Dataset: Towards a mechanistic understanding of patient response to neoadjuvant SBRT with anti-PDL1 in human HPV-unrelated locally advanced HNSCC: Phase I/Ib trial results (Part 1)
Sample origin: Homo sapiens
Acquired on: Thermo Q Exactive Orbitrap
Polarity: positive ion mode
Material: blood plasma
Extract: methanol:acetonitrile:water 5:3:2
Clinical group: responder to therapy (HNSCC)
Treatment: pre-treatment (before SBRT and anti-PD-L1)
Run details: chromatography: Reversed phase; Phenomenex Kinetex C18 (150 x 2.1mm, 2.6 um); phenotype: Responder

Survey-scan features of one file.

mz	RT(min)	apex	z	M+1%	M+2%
106.040	2.81	1.1e4	-	-	-
150.077	2.81	7.3e3	-	-	-
811.666	2.81	1.7e4	-	-	-
544.337	2.81	1.3e4	-	-	-
97.053	2.81	1.1e4	-	-	-
829.553	2.81	9.3e3	-	-	-
154.093	2.81	7.9e3	-	-	-
245.114	2.81	7.4e3	-	-	-
521.342	2.82	2.2e4	-	-	-
149.090	2.82	1.1e4	-	-	-
145.985	2.82	1.0e4	-	-	-
702.561	2.82	1.0e4	-	-	-
546.353	2.82	1.0e4	-	-	-
269.107	2.82	8.9e3	-	-	-
82.639	2.83	2.4e4	-	-	-
153.066	2.83	1.3e4	-	-	-
315.092	2.83	8.5e3	-	-	-
197.067	2.83	8.3e3	-	-	-
794.564	2.83	1.4e4	-	-	-
90.092	2.83	8.8e3	-	-	-
108.081	2.84	3.0e4	-	-	-
122.925	2.84	2.2e4	-	-	-
96.922	2.84	2.1e4	-	-	-
122.097	2.84	2.1e4	-	-	-
112.896	2.84	2.1e4	-	-	-
254.247	2.84	1.7e4	-	-	-
227.154	2.84	1.3e4	-	-	-
100.113	2.84	1.3e4	-	-	-
131.533	2.84	1.2e4	-	-	-
154.134	2.84	9.1e3	-	-	-
164.118	2.84	8.5e3	-	-	-
206.067	2.84	8.3e3	-	-	-
105.043	2.85	2.1e5	-	-	-
223.988	2.85	1.6e4	-	-	-
115.050	2.85	1.3e5	-	-	-
88.113	2.85	2.4e4	-	-	-
119.082	2.85	2.0e4	-	-	-
111.021	2.85	1.7e4	-	-	-
170.096	2.86	9.5e3	-	-	-
86.072	2.86	7.6e3	-	-	-
85.053	2.87	1.2e4	-	-	-
227.104	2.87	1.2e4	-	-	-
215.104	2.87	1.0e4	-	-	-
151.069	2.88	1.3e4	-	-	-
391.283	2.88	8.4e3	-	-	-
135.075	2.88	7.8e3	-	-	-
194.103	2.89	1.0e4	-	-	-
256.263	2.89	5.4e4	-	-	-
521.419	2.89	3.0e4	-	-	-
268.263	2.89	2.4e4	-	-	-
797.585	2.89	1.8e4	-	-	-
555.176	2.89	1.3e4	-	-	-
104.107	2.90	3.1e5	-	-	-
94.066	2.90	2.5e4	-	-	-
611.166	2.90	2.1e4	-	-	-
257.114	2.90	1.2e4	-	-	-
125.071	2.91	1.7e5	-	-	-
123.055	2.91	1.6e5	-	-	-
113.060	2.91	5.1e4	-	-	-
158.081	2.91	1.2e4	-	-	-
299.079	2.91	1.2e4	-	-	-
160.080	2.91	1.1e4	-	-	-
180.113	2.91	1.0e4	-	-	-
121.051	2.91	8.9e3	-	-	-
298.082	2.91	1.6e4	-	-	-
196.119	2.91	1.3e4	-	-	-
109.102	2.91	1.1e4	-	-	-
798.538	2.91	1.0e4	-	-	-
167.081	2.91	7.9e3	-	-	-
200.201	2.91	7.3e3	-	-	-
103.087	2.92	2.3e4	-	-	-
86.084	2.92	1.6e4	-	-	-
121.975	2.92	1.5e4	-	-	-
113.091	2.92	1.1e4	-	-	-
170.081	2.92	9.9e3	-	-	-
129.102	2.92	9.7e3	-	-	-
164.069	2.92	9.4e3	-	-	-
112.059	2.92	7.5e3	-	-	-
282.279	2.93	9.1e4	-	-	-
775.602	2.93	5.6e4	-	-	-
83.040	2.93	2.7e4	-	-	-
469.388	2.93	2.5e4	-	-	-
828.550	2.93	2.1e4	-	-	-
733.555	2.93	1.4e4	-	-	-
478.292	2.93	1.3e4	-	-	-
795.571	2.93	1.3e4	-	-	-
374.098	2.93	1.3e4	-	-	-
145.985	2.93	1.3e4	-	-	-
281.164	2.93	1.1e4	-	-	-
297.242	2.93	9.3e3	-	-	-
269.211	2.94	1.1e4	-	-	-
123.055	2.94	1.9e5	-	-	-
96.069	2.94	9.5e4	-	-	-
152.045	2.94	1.3e4	-	-	-
147.079	2.95	1.4e4	-	-	-
86.037	2.95	1.3e4	-	-	-
228.232	2.95	1.3e4	-	-	-
83.082	2.96	2.9e4	-	-	-
830.564	2.96	1.8e4	-	-	-
164.093	2.96	1.2e4	-	-	-
156.065	2.96	1.2e4	-	-	-
155.118	2.96	1.2e4	-	-	-
231.135	2.96	1.0e4	-	-	-
480.307	2.96	8.8e3	-	-	-
140.036	2.96	8.1e3	-	-	-
201.101	2.96	1.2e4	-	-	-
115.039	2.96	9.9e3	-	-	-
104.107	2.97	3.2e5	-	-	-
113.060	2.98	4.0e4	-	-	-
248.059	2.98	9.5e3	-	-	-
150.128	2.99	1.5e4	-	-	-
171.138	2.99	1.0e4	-	-	-
87.092	3.00	2.5e5	-	-	-
226.180	3.00	1.2e5	-	-	-
228.195	3.00	8.7e4	-	-	-
369.351	3.00	4.5e4	-	-	-
244.190	3.00	3.9e4	-	-	-
173.132	3.00	3.9e4	-	-	-
431.384	3.00	3.3e4	-	-	-
82.638	3.00	2.9e4	-	-	-
191.143	3.00	2.9e4	-	-	-
83.040	3.00	2.9e4	-	-	-
198.185	3.00	2.5e4	-	-	-
130.097	3.00	1.7e4	-	-	-
86.084	3.00	1.7e4	-	-	-
173.078	3.00	1.7e4	-	-	-
354.336	3.00	1.6e4	-	-	-
113.091	3.00	1.4e4	-	-	-
180.124	3.00	1.3e4	-	-	-
137.107	3.00	1.2e4	-	-	-
164.118	3.00	1.1e4	-	-	-
209.153	3.00	6.7e4	-	-	-
408.308	3.00	6.3e4	-	-	-
82.639	3.00	2.2e4	-	-	-
234.098	3.00	1.7e4	-	-	-
178.097	3.00	1.4e4	-	-	-
102.068	3.00	1.3e4	-	-	-
121.040	3.00	1.3e4	-	-	-
555.176	3.00	1.2e4	-	-	-
106.053	3.00	1.2e4	-	-	-
240.232	3.00	1.2e4	-	-	-
150.077	3.00	1.0e4	-	-	-
184.957	3.01	1.7e4	-	-	-
595.155	3.01	1.6e4	-	-	-
243.098	3.01	1.4e4	-	-	-
140.126	3.01	9.6e3	-	-	-
247.096	3.02	1.6e4	-	-	-
447.116	3.02	1.7e4	-	-	-
281.247	3.02	1.6e4	-	-	-
281.051	3.02	1.4e4	-	-	-
104.107	3.05	1.7e5	-	-	-
536.164	3.05	5.4e4	1	34	23
146.117	3.05	4.1e4	-	-	-
208.083	3.05	1.5e4	-	-	-
795.570	3.05	1.4e4	-	-	-
629.193	3.05	1.4e4	-	-	-
391.283	3.05	1.2e4	-	-	-
85.048	3.06	1.7e4	-	-	-
72.058	3.06	1.2e4	-	-	-
98.035	3.06	1.0e4	-	-	-
145.985	3.06	9.7e3	-	-	-
228.195	3.06	6.5e4	-	-	-
110.080	3.06	1.6e4	-	-	-
70.041	3.06	1.6e4	-	-	-
109.101	3.06	1.3e4	-	-	-
113.060	3.07	4.8e4	-	-	-
178.097	3.07	1.9e4	-	-	-
133.076	3.07	1.6e4	-	-	-
178.080	3.07	1.5e4	-	-	-
89.035	3.07	1.4e4	-	-	-
114.079	3.07	1.4e4	-	-	-
151.069	3.07	1.3e4	-	-	-
224.067	3.07	1.2e4	-	-	-
168.065	3.07	1.2e4	-	-	-
135.055	3.07	1.2e4	-	-	-
123.055	3.07	2.4e5	-	-	-
111.056	3.07	2.0e5	-	-	-
96.069	3.07	1.6e5	-	-	-
238.129	3.07	1.6e5	-	-	-
141.079	3.07	1.2e5	-	-	-
143.034	3.07	4.0e4	-	-	-
82.638	3.07	3.1e4	-	-	-
83.081	3.07	3.1e4	-	-	-
147.079	3.07	2.8e4	-	-	-
138.055	3.07	2.1e4	-	-	-
184.957	3.07	1.8e4	-	-	-
201.096	3.07	1.8e4	-	-	-
180.113	3.07	1.8e4	-	-	-
201.101	3.07	1.7e4	-	-	-
222.098	3.07	1.7e4	-	-	-
164.093	3.07	1.6e4	-	-	-
228.232	3.07	1.6e4	-	-	-
158.081	3.07	1.5e4	-	-	-
595.155	3.07	1.4e4	-	-	-
115.075	3.07	1.4e4	-	-	-
212.092	3.07	1.3e4	-	-	-
155.056	3.07	1.3e4	-	-	-
269.211	3.07	1.3e4	-	-	-
196.119	3.07	1.3e4	-	-	-
99.069	3.07	1.3e4	-	-	-
233.138	3.07	1.2e4	-	-	-
256.263	3.08	1.7e4	-	-	-
186.131	3.08	1.6e4	-	-	-
171.138	3.08	1.3e4	-	-	-
154.093	3.08	1.2e4	-	-	-
157.097	3.08	1.2e4	-	-	-
114.030	3.08	1.1e4	-	-	-
100.113	3.09	1.1e4	-	-	-
104.107	3.09	1.9e5	-	-	-
113.060	3.09	4.4e4	-	-	-
334.310	3.09	4.3e4	-	-	-
127.106	3.09	2.0e4	-	-	-
108.064	3.09	1.5e4	-	-	-
152.101	3.09	1.1e4	-	-	-
236.114	3.11	1.2e4	-	-	-
142.050	3.12	1.6e4	-	-	-
97.059	3.12	1.5e4	-	-	-
71.025	3.12	1.4e4	-	-	-
90.092	3.12	1.2e4	-	-	-
178.072	3.13	1.4e4	-	-	-
83.025	3.13	1.3e4	-	-	-
122.035	3.13	1.3e4	-	-	-
82.639	3.13	3.0e4	-	-	-
83.487	3.13	2.0e4	-	-	-
132.065	3.13	1.6e4	-	-	-
224.067	3.13	1.3e4	-	-	-
628.193	3.14	5.1e4	-	-	-
629.194	3.14	3.4e4	1	63	-
703.573	3.14	2.1e4	-	-	-
780.550	3.14	4.7e4	-	-	-
146.117	3.14	4.6e4	-	-	-
520.339	3.14	3.6e4	-	-	-
122.097	3.14	3.4e4	-	-	-
108.081	3.14	2.4e4	-	-	-
268.263	3.14	2.2e4	-	-	-
810.591	3.14	1.7e4	-	-	-
770.564	3.14	1.7e4	-	-	-
701.557	3.14	1.5e4	-	-	-
240.232	3.14	1.4e4	-	-	-
828.549	3.14	1.4e4	-	-	-
85.061	3.14	1.3e4	-	-	-
96.922	3.15	1.6e4	-	-	-
297.242	3.15	1.4e4	-	-	-
247.096	3.15	1.4e4	-	-	-
223.988	3.16	1.6e4	-	-	-
366.372	3.16	3.7e4	-	-	-
156.113	3.16	1.8e4	-	-	-
213.983	3.16	1.8e4	-	-	-
227.154	3.16	1.5e4	-	-	-
112.059	3.16	1.5e4	-	-	-
732.551	3.16	1.5e4	-	-	-
75.032	3.16	1.3e4	-	-	-
119.082	3.17	2.8e4	-	-	-
89.507	3.17	1.7e4	-	-	-
88.096	3.17	1.5e4	-	-	-
172.956	3.17	1.2e4	-	-	-
131.533	3.17	1.1e4	-	-	-
104.071	3.18	2.6e4	-	-	-
145.049	3.18	1.8e4	-	-	-
156.065	3.18	1.7e4	-	-	-
203.112	3.18	1.6e4	-	-	-
151.086	3.18	1.6e4	-	-	-
222.098	3.18	1.5e4	-	-	-
119.046	3.18	1.3e4	-	-	-
142.088	3.18	2.2e4	-	-	-
106.053	3.18	1.8e4	-	-	-
131.053	3.18	1.7e4	-	-	-
253.216	3.18	1.5e4	-	-	-
281.164	3.18	1.3e4	-	-	-
250.093	3.18	1.3e4	-	-	-
150.077	3.19	1.9e4	-	-	-
147.079	3.20	2.9e4	-	-	-
139.123	3.20	2.6e4	-	-	-
86.037	3.20	2.6e4	-	-	-
595.135	3.20	2.2e4	-	-	-
196.119	3.20	1.8e4	-	-	-
109.102	3.20	1.8e4	-	-	-
158.081	3.20	1.6e4	-	-	-
203.104	3.20	1.3e4	-	-	-
128.107	3.21	3.4e4	-	-	-
103.956	3.21	1.5e4	-	-	-
239.104	3.21	1.3e4	-	-	-
118.050	3.21	2.1e5	-	-	-
113.060	3.21	4.6e4	-	-	-
97.053	3.21	3.8e4	-	-	-
69.071	3.21	1.9e4	-	-	-
137.095	3.21	1.7e4	-	-	-
205.096	3.21	1.3e4	-	-	-
131.081	3.22	1.4e5	-	-	-
83.040	3.22	3.0e4	-	-	-
135.075	3.22	2.4e4	-	-	-
114.079	3.22	2.3e4	-	-	-
164.094	3.22	2.3e4	-	-	-
102.068	3.22	2.0e4	-	-	-
151.069	3.22	1.9e4	-	-	-
85.048	3.22	1.7e4	-	-	-
97.059	3.22	1.5e4	-	-	-
148.050	3.22	1.5e4	-	-	-
91.051	3.22	1.5e4	-	-	-
71.025	3.22	1.4e4	-	-	-
668.175	3.22	2.1e4	-	-	-
264.090	3.23	2.6e4	-	-	-
241.074	3.23	2.0e4	-	-	-
145.985	3.23	2.0e4	-	-	-
100.053	3.23	1.9e4	-	-	-
113.060	3.24	4.6e4	-	-	-
147.079	3.24	2.8e4	-	-	-
181.084	3.24	1.6e4	-	-	-
166.080	3.24	1.6e4	-	-	-
114.092	3.24	1.7e5	-	-	-
140.045	3.24	1.4e5	-	-	-
178.080	3.24	2.1e4	-	-	-
108.045	3.24	2.0e4	-	-	-
201.101	3.24	2.0e4	-	-	-
110.080	3.24	1.9e4	-	-	-
259.130	3.24	1.7e4	-	-	-
167.081	3.24	1.5e4	-	-	-
85.061	3.24	1.3e4	-	-	-
127.074	3.25	2.4e4	-	-	-
151.087	3.25	1.9e4	-	-	-
465.127	3.25	1.6e4	-	-	-
85.029	3.25	2.4e4	-	-	-
102.067	3.26	5.1e4	-	-	-
171.076	3.26	3.8e4	-	-	-
85.068	3.26	3.0e4	-	-	-
322.077	3.26	2.4e4	-	-	-
611.166	3.26	2.3e4	-	-	-
100.112	3.26	1.7e4	-	-	-
105.043	3.27	2.3e5	-	-	-
430.380	3.27	1.2e5	1	25	-
102.092	3.27	1.1e5	-	-	-
83.081	3.27	4.6e4	-	-	-
118.069	3.27	3.5e4	-	-	-
223.988	3.27	2.7e4	-	-	-
84.068	3.27	2.4e4	-	-	-
217.096	3.27	2.4e4	-	-	-
669.173	3.27	2.3e4	-	-	-
554.175	3.27	2.2e4	-	-	-
256.263	3.27	2.2e4	-	-	-
221.103	3.27	2.1e4	-	-	-
429.088	3.27	2.0e4	-	-	-
135.092	3.27	1.9e4	-	-	-
227.154	3.27	1.9e4	-	-	-
71.025	3.27	1.7e4	-	-	-
164.105	3.27	1.6e4	-	-	-
208.119	3.27	1.4e4	-	-	-
782.567	3.27	2.9e5	-	-	-
69.046	3.27	2.9e5	-	-	-
80.949	3.27	1.4e5	-	-	-
808.581	3.27	1.1e5	1	44	-
105.091	3.27	5.6e4	-	-	-
804.549	3.27	5.4e4	-	-	-
82.945	3.27	5.2e4	-	-	-
94.066	3.27	3.9e4	-	-	-
144.102	3.27	3.7e4	-	-	-
429.372	3.27	3.5e4	-	-	-
807.570	3.27	3.4e4	-	-	-
781.554	3.27	3.0e4	-	-	-
108.081	3.27	2.9e4	-	-	-
445.367	3.27	2.6e4	-	-	-
122.097	3.27	2.5e4	-	-	-
96.922	3.27	2.4e4	-	-	-
240.232	3.27	2.2e4	-	-	-
86.074	3.27	2.1e4	-	-	-
150.128	3.27	1.7e4	-	-	-
125.047	3.27	1.5e4	-	-	-
134.045	3.28	2.4e4	-	-	-
703.573	3.28	1.9e4	-	-	-
99.044	3.28	1.7e4	-	-	-
127.061	3.29	1.9e4	-	-	-
391.283	3.29	1.8e4	-	-	-
72.058	3.29	1.8e4	-	-	-
176.082	3.29	1.5e4	-	-	-
113.060	3.29	5.1e4	-	-	-
97.053	3.29	2.9e4	-	-	-
83.073	3.29	1.7e4	-	-	-
211.119	3.29	1.4e4	-	-	-
76.059	3.30	1.9e4	-	-	-
159.076	3.30	2.2e5	1	8	-
268.103	3.30	1.0e5	-	-	-
199.180	3.30	2.0e4	-	-	-
130.050	3.31	2.9e5	-	-	-
87.081	3.31	5.9e4	-	-	-
156.113	3.31	1.6e4	-	-	-
85.048	3.32	2.5e4	-	-	-
86.037	3.32	2.5e4	-	-	-
92.037	3.32	1.7e4	-	-	-
152.070	3.32	2.2e4	-	-	-
155.056	3.32	2.0e4	-	-	-
97.053	3.33	3.7e4	-	-	-
175.061	3.33	2.5e4	-	-	-
230.103	3.33	2.4e4	-	-	-
164.069	3.33	1.9e4	-	-	-
127.070	3.33	1.8e4	-	-	-
114.030	3.33	1.7e4	-	-	-
110.522	3.33	1.7e4	-	-	-
369.351	3.34	8.6e4	-	-	-
146.117	3.34	7.4e4	-	-	-
756.550	3.34	3.8e4	-	-	-
520.339	3.34	3.7e4	-	-	-
